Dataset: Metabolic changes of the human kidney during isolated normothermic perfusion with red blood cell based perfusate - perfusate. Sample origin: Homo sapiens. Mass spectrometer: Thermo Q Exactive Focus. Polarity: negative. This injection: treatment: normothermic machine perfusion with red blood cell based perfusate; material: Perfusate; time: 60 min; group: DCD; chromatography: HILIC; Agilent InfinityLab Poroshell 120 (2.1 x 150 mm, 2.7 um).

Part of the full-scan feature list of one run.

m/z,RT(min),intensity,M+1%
301.926,12.57,1.5e5,-
718.794,12.57,1.1e5,-
378.926,12.57,1.1e5,-
184.994,12.57,1.0e5,-
132.868,12.57,6.3e4,-
129.092,12.57,6.2e4,-
280.968,12.57,5.8e4,-
144.024,12.58,1.9e5,-
505.931,12.58,1.1e5,-
138.019,12.58,8.4e4,-
119.000,12.58,6.5e4,-
337.235,12.58,6.0e4,-
413.003,12.58,5.3e4,-
744.875,12.58,4.9e4,-
114.934,12.58,2.6e5,-
656.994,12.58,2.3e5,-
160.935,12.58,2.0e5,-
427.857,12.58,1.4e5,-
738.995,12.58,1.3e5,-
466.934,12.58,8.8e4,-
468.859,12.58,7.5e4,-
518.971,12.58,7.5e4,-
96.985,12.58,4.8e4,-
349.098,12.58,4.4e4,-
516.951,12.59,1.5e5,-
423.928,12.59,1.3e5,-
282.957,12.59,1.3e5,-
525.953,12.59,1.1e5,-
347.019,12.59,1.1e5,-
406.887,12.59,2.1e5,-
444.952,12.59,1.3e5,-
169.011,12.59,9.9e4,-
389.005,12.59,9.3e4,-
456.965,12.59,8.5e4,-
548.935,12.59,6.9e4,-
386.942,12.59,6.1e4,-
336.890,12.59,5.6e4,-
472.066,12.60,8.3e4,-
429.023,12.60,5.9e4,-
166.993,12.60,2.8e5,-
